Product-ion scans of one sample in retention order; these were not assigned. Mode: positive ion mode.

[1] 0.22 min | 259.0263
82.9973 5
97.0295 9
98.9846 15
104.1070 46
105.1102 6
119.0148 6
124.9982 100
126.0070 5
128.0121 6
141.0303 5
143.0073 6
158.9955 7
166.0594 8
167.0091 5
184.0741 83
205.0369 5
221.1921 5

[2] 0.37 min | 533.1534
127.0379 3
161.0241 4
182.0332 19
191.0371 40
200.0429 20
219.0199 3
242.0523 4
261.0263 9
263.0592 28
272.0644 50
279.0364 9
281.0678 22
321.0484 13
332.0834 5
344.0824 12
353.0900 48
362.0967 100
363.0578 7
363.0975 9
364.0889 3
381.0667 5
423.0842 3

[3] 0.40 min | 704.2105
145.0487 5
163.0591 14
272.0647 4
281.0708 2
325.1124 7
343.1228 2
353.0905 6
362.0952 38
363.0993 2
365.1042 100
366.1070 5

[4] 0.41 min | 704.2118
145.0490 5
163.0590 15
272.0648 3
281.0693 2
325.1126 6
353.0907 7
362.0951 34
363.0979 3
365.1045 100
366.1072 6

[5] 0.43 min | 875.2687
353.0927 4
362.0960 100
363.0983 7
533.1522 11
533.6531 4

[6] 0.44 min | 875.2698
353.0908 5
362.0971 100
363.0995 7
533.1533 13
533.6558 6

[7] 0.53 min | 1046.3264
145.0498 3
163.0598 6
325.1137 6
343.1193 6
344.1277 2
360.1475 4
362.0956 100
363.0981 9
364.0934 5
365.1058 22
533.1533 42
533.6561 20
534.1597 10
534.6552 3
535.1564 3

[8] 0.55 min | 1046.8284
163.0606 4
325.1170 3
343.1234 7
362.0964 100
363.0986 7
364.0907 5
365.1051 24
533.1541 40
533.6582 18
534.1641 7
704.2006 3

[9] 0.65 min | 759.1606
159.0748 6
194.0088 8
259.0290 6
261.0250 29
279.0391 31
317.0094 6
321.0501 47
339.9716 7
362.1056 6
391.0562 8
417.0455 30
419.0455 11
435.0595 44
436.0461 6
441.0954 7
466.9926 8
483.1021 100
483.1645 7
484.0927 6
521.0575 7
603.1462 33
604.1461 8

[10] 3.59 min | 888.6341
120.0786 20
129.0988 6
183.1499 51
184.1509 7
189.1235 12
191.1190 14
192.1205 7
201.0889 6
211.1436 35
212.1479 6
219.1134 18
240.0975 5
286.1749 100
287.1805 22
288.1912 7
348.1561 7
365.1068 6
374.2120 7
596.7045 5
605.3024 6
811.4407 6
842.8226 5

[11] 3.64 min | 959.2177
143.1180 3
171.1111 2
183.1491 19
184.1508 5
189.1221 6
211.1454 25
212.1460 5
240.1029 2
286.1748 100
287.1768 14
288.1801 3
302.1735 2
385.2421 4
788.1102 2
830.6263 3
858.4000 6
858.6564 3
858.8923 4
859.4126 2
888.1775 2
888.6874 3

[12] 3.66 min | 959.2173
135.0033 5
183.1472 15
189.1203 8
211.1441 21
286.1748 100
287.1784 11
289.1800 6
401.2384 5
504.2127 7
691.7129 5
707.8775 5
721.9736 6
735.5600 5
748.6602 5
763.3911 6
777.3583 5
787.6052 5
803.8848 5
805.3873 5
888.1769 6
912.4474 7
912.9478 5

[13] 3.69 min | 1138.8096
120.0798 5
183.1482 14
189.1201 8
211.1421 22
226.1159 5
238.1880 5
262.1572 5
284.2361 5
286.1771 100
286.2510 7
287.1790 18
364.1338 6
736.6202 6
757.7250 5
888.5176 5
1000.8372 6
1009.9881 6
1036.0200 6
1036.5208 5
1068.0449 8
1092.0311 7
1138.8092 11

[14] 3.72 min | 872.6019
84.0441 5
86.0973 5
101.0704 5
102.0531 4
129.1015 17
157.1327 45
183.1492 40
184.1521 5
185.1270 9
189.1228 17
211.1431 32
212.1448 11
240.1337 4
244.0942 18
245.0977 4
254.1617 5
286.1762 100
287.1759 19
288.1848 5
367.2468 5
385.2477 6
428.2073 13

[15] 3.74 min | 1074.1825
183.1472 25
189.1207 4
211.1455 12
212.1481 5
213.1608 6
244.0950 6
286.1759 100
287.1779 18
288.1789 5
686.4407 5
774.9710 4
845.3777 4
846.0405 5
846.0862 4
902.4098 4
934.4307 5
939.7869 6
940.0806 4
978.7691 4
979.1313 7
979.4487 7
979.8063 3

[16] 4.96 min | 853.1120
120.0821 32
129.1040 15
136.0750 26
169.1322 21
183.1497 44
197.1263 19
198.1235 25
211.1459 40
226.1188 100
227.1169 21
245.1295 17
282.1739 16
286.1511 16
309.1566 22
323.1726 18
340.1629 22
340.1822 18
367.2332 17
387.2001 17
436.2548 19
629.3239 19
699.3398 15

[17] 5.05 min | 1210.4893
169.0997 27
169.1327 20
183.1492 44
211.1423 54
217.1312 19
226.1189 100
261.1245 18
323.1702 22
327.1638 15
410.2355 26
436.2494 27
480.3098 14
511.2904 35
566.3306 15
683.3853 21
697.3691 17
717.4169 16
862.4824 19
890.5359 15
946.5479 16
1059.6110 16
1143.6643 15

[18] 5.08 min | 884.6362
110.0719 14
115.0848 24
129.1029 12
169.1315 13
183.1483 56
198.1235 25
200.1365 12
211.1433 51
226.1168 100
226.1535 14
227.1153 23
309.1505 12
323.1722 17
324.2249 14
327.1687 14
341.1815 15
436.2553 18
465.2108 12
507.2333 12
598.2953 13
629.3286 12
698.3397 13

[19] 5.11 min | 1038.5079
115.0880 25
183.1490 41
198.1215 24
211.1431 61
226.1190 100
226.1546 23
227.1206 22
228.1360 18
268.1671 20
282.1781 16
323.1724 21
340.1629 34
354.1784 16
410.2364 19
422.2377 18
436.2571 26
453.2434 24
511.2889 23
550.3078 17
566.3270 18
624.3723 16
677.3998 18

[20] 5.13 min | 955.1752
110.0715 19
136.0737 43
169.1316 19
183.1473 64
198.1253 39
211.1436 39
217.1338 18
226.1207 100
227.1017 18
245.1248 30
280.1694 18
323.1719 20
340.1576 20
340.1940 22
367.2326 31
388.7348 23
410.2342 37
472.2904 19
500.2813 25
507.2216 20
566.3307 19
624.3655 32

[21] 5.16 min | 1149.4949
155.1169 16
169.1346 24
183.1466 43
197.1257 21
203.1194 27
211.1421 60
217.1359 20
226.1168 100
231.1143 16
257.1218 23
323.1793 20
354.1775 25
408.2567 23
436.2575 24
453.2464 22
493.2726 17
507.2301 17
511.2861 23
836.5275 15
862.4747 20
1143.6469 27
1144.6796 15

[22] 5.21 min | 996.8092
183.1482 35
197.1318 19
198.1231 16
211.1431 44
226.1177 100
226.1499 17
257.1263 16
268.1281 44
286.1402 23
323.1714 49
325.1871 18
327.1634 19
354.1758 32
371.2293 18
381.2117 47
436.2517 36
453.2469 19
470.2520 18
598.3043 30
624.3751 24
697.3722 18
862.4775 17

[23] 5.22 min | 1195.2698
183.1488 71
198.1242 27
211.1424 52
226.1193 100
226.1594 32
227.1162 25
268.1297 45
286.1404 75
323.1691 32
363.2059 25
371.2276 26
381.2185 50
382.2153 27
399.2216 75
436.2516 36
470.2429 33
507.2260 31
598.3084 27
624.3710 36
1059.6157 46
1060.9293 26
1144.6583 26

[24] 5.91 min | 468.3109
105.1110 8
154.0390 9
164.9841 7
166.0004 8
177.0615 7
184.0707 100
188.9820 7
196.9812 10
224.9605 8
258.1061 7
259.1131 11
273.1696 7
278.8613 7
290.9605 7
324.9051 7
325.0085 8
357.0162 7
380.0569 7
391.1778 7
400.0650 8
405.1620 9
419.7815 8

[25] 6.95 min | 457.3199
239.1346 14
240.1340 3
257.1143 2
257.1463 16
275.1536 100
276.1542 11
277.1851 4
293.1629 50
294.1637 6
311.1762 4

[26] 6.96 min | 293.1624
114.9205 4
119.0011 4
119.9271 4
138.9835 3
185.0883 4
221.1185 3
233.1056 3
239.1286 21
240.1311 8
248.9979 3
257.1385 19
258.1479 6
275.1526 100
276.1568 15
277.9751 3
293.1611 38

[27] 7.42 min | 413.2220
86.0921 4
118.9193 4
124.9987 4
132.9877 4
149.0374 4
152.9892 5
246.9868 5
275.0901 5
277.1998 4
293.1800 36
294.1754 4
311.1904 100
311.3513 4
312.1928 6
319.1870 5
329.2004 75
330.2080 15
337.2035 9
351.1501 4
355.2189 4
378.9363 4
395.1407 4

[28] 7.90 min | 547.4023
125.0092 3
146.9918 2
171.0293 3
197.0900 2
253.0410 3
260.8328 2
289.0236 2
293.1773 22
294.1838 3
311.1899 82
311.2978 2
311.3637 3
312.1920 12
313.2207 4
329.1997 100
330.2062 22
331.2311 2
347.2204 3
420.3258 3
473.2002 3
494.0125 4
545.3723 2

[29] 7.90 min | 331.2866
95.1014 9
131.0016 17
132.0009 7
137.0272 10
140.9978 7
149.0587 15
154.9642 7
183.0355 6
183.0697 7
187.0337 6
211.1262 7
236.8882 6
293.1823 11
294.1762 9
295.2121 6
302.9439 6
309.1722 7
311.1870 100
312.1957 16
315.2261 6
329.2010 100
329.2433 7

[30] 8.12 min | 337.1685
131.0000 44
142.9767 33
143.0013 37
148.9880 35
149.0110 28
155.0000 26
157.0133 37
165.0070 57
167.0337 31
170.9949 93
171.0314 48
172.9943 39
174.9908 85
176.9870 34
185.0085 55
189.0052 100
190.9993 30
209.0037 28
213.0201 26
239.0535 27
319.1971 87
320.1994 31

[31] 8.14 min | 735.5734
126.0013 2
184.0738 58
184.1174 2
185.0765 5
186.0753 2
201.0071 2
217.0350 2
224.0176 2
337.2041 3
338.2136 2
339.2184 4
365.1076 2
369.2130 3
379.2810 100
380.2861 25
383.1517 2
414.3130 2
427.3297 2
479.0054 2
581.3143 2

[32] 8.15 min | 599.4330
133.9862 3
186.9935 4
249.0705 3
256.0666 2
298.9540 2
307.1050 3
319.1950 42
320.2004 8
321.2333 4
323.2496 2
337.0136 2
337.2063 100
338.2114 29
339.2114 4
340.2932 4
355.2165 21
419.3286 3
424.7989 2
507.5537 3

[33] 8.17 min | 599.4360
113.0711 2
184.0667 2
217.0291 2
278.9971 2
319.1946 22
320.1956 5
321.2045 2
325.2076 4
337.2052 100
338.2086 18
339.2012 2
345.0574 3
355.2148 21
356.2432 4
360.2460 2
361.2399 2

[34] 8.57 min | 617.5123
117.0901 9
160.9908 8
163.1468 9
184.1092 10
199.1078 8
254.0753 8
256.0981 9
264.2707 11
309.9559 11
311.0093 11
331.9537 12
354.1934 57
355.1975 14
372.9482 10
393.9886 9
432.8735 8
475.9948 15
517.9405 8
538.0125 13
540.0066 26
558.0187 9
617.5204 100

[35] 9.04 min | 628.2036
223.0647 66
225.0444 48
226.0421 6
266.9982 10
267.9980 9
281.0512 10
282.0535 9
285.0112 36
287.0070 7
297.1022 6
299.0626 64
300.0635 22
301.0609 8
303.0177 6
355.0725 100
356.0701 18
357.0661 6
359.0261 31
360.0294 21
361.0293 9
371.1089 16
429.0947 8

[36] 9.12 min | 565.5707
123.1213 8
173.1427 8
209.1414 7
246.1375 7
264.2676 12
281.3033 11
282.2784 100
283.2861 14
285.8111 6
299.3078 16
309.3329 13
310.3084 98
310.8656 7
311.3151 28
312.3141 6
319.1843 7
327.3387 11
353.0208 8
406.6808 7
506.3554 7
545.4725 7
565.5680 9

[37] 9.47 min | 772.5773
125.0001 3
178.9105 3
184.0727 100
185.0819 4
233.1764 3
247.2522 2
269.9917 2
336.3468 3
367.3209 5
385.2925 2
611.7205 2
629.5504 9
630.5471 3
631.3897 2
631.5680 25
632.5729 10
633.5121 3
633.5895 7
634.5779 3
731.5001 3
769.6212 3
770.6191 2

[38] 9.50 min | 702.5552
111.0811 5
163.0628 5
168.0383 4
184.0732 100
185.0779 4
192.9015 5
223.0605 8
224.0597 4
237.0430 5
255.1970 4
289.2471 4
299.0648 6
339.2900 13
340.2920 10
355.0715 15
356.0716 7
357.0762 6
365.1112 5
523.2081 4
698.9481 12
699.4495 7
699.9558 7

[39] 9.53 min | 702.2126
184.0741 42
223.0658 41
224.0614 10
225.0450 21
281.0540 11
285.0101 30
299.0642 44
300.0659 16
339.2859 12
341.0205 14
355.0698 100
356.0714 38
357.0696 21
359.0302 43
360.0269 11
361.0282 8
371.1021 20
372.1013 8
373.0803 13
429.0884 27
430.0951 9
445.1240 9

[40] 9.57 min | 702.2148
167.0533 12
184.0729 36
223.0643 50
225.0472 11
281.0534 11
285.0121 24
299.0641 53
300.0627 15
301.0605 9
303.0232 12
339.2874 12
341.0197 13
355.0716 100
356.0729 33
357.0681 15
359.0309 40
360.0309 14
361.0344 10
371.1029 14
373.0862 11
429.0898 20
430.0894 9

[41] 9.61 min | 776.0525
175.1315 15
184.0729 100
185.0779 10
233.1770 13
255.2238 6
256.9664 6
355.0647 7
389.2483 9
447.2996 20
448.3008 10
505.3327 12
563.4040 9
621.4214 16
622.4019 7
631.5630 6
632.5674 10
633.5840 39
634.5853 24
677.4665 7
679.4599 9
737.5131 13
773.6393 7

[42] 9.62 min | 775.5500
87.0484 7
115.0747 11
117.0919 10
175.1320 19
184.0740 100
185.0731 7
307.3106 10
331.2069 7
339.2875 7
389.2551 21
429.2682 6
445.2779 8
447.2978 9
487.3351 7
563.3726 14
631.5601 27
632.5795 14
633.5805 27
634.5945 10
737.5020 8
738.4996 8
773.6716 6

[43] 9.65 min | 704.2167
167.0576 15
184.0730 65
223.0638 37
225.0416 20
281.0488 12
285.0109 39
286.0135 16
299.0613 42
300.0667 20
301.0634 13
341.0185 24
355.0727 100
356.0718 47
357.0628 17
359.0302 45
360.0339 20
361.0347 13
364.2650 13
365.1061 12
371.1071 18
372.0998 12
373.1014 13

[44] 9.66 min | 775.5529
124.9973 7
175.1332 10
184.0741 100
185.0773 20
223.0700 7
229.0144 7
263.2410 7
331.2084 12
355.0737 9
387.2863 10
429.0945 8
447.2891 13
505.3323 12
621.4099 7
631.5693 29
632.5779 16
633.5867 21
634.5792 16
634.6371 14
635.5825 7
637.5938 7
737.5043 13

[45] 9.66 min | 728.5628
151.1457 2
157.1210 2
184.0735 100
185.0763 6
261.2304 2
270.3370 2
309.3233 2
337.2762 7
338.2719 4
339.2900 32
340.3002 5
364.2667 5
367.3214 7
375.0849 2
392.2941 5
685.3821 2
704.9402 2

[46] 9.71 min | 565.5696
199.1497 2
208.0330 3
215.0777 3
232.0863 3
281.2960 16
282.2802 90
282.3297 2
283.2801 22
299.3103 9
300.3053 3
309.3249 15
310.3121 100
311.3168 25
312.3170 3
327.3398 16
353.1981 2
363.1378 2
365.1071 3
407.1284 3
562.3349 2
565.5653 8

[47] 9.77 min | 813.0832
115.0741 10
117.0887 14
118.0967 8
157.1156 12
175.1352 23
176.1415 11
177.1259 8
184.0726 100
185.0778 9
208.0002 25
215.1643 14
233.1709 7
291.2259 10
389.2651 8
447.2988 30
505.3365 21
563.3806 17
564.3786 9
621.4159 9
679.4613 22
728.9808 8
737.5157 8

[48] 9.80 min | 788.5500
125.0012 2
184.0737 100
185.0772 4
601.5193 3
603.5355 24
604.5388 13

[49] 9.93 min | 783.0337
115.0748 12
117.0910 15
163.0956 6
184.0753 100
203.1243 6
233.1727 8
299.0687 9
341.1885 8
345.0180 6
415.2303 6
417.2450 15
475.2897 11
533.3249 11
535.3577 5
591.3746 11
647.3968 6
649.4023 7
707.4570 11
708.4527 5
765.4922 6
777.5145 5
781.1920 6

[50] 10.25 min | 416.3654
123.0785 3
132.0880 2
135.0847 3
138.0873 2
149.0956 4
150.0671 10
151.0756 100
151.1049 5
152.0789 18
163.9935 2
164.0788 4
165.0918 5
173.0978 2
177.0896 5
179.1149 4
184.0769 3
187.1107 4
191.1072 25
192.1061 6
205.1172 5
219.1364 4
416.3655 32

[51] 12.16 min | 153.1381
96.0796 13
98.0840 4
109.0751 7
109.1121 6
111.0913 7
113.1066 8
118.0664 4
120.0780 4
122.0604 5
125.1066 9
125.1278 4
133.0762 4
135.1074 4
136.0852 5
136.1234 4
137.0920 3
153.1368 100

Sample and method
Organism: Homo sapiens
MS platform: maXis
Study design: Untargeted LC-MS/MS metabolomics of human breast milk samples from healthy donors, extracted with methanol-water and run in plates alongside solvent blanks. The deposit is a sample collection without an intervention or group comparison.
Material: breast milk
Clinical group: healthy
Extract: methanol-water (4:1)
Method: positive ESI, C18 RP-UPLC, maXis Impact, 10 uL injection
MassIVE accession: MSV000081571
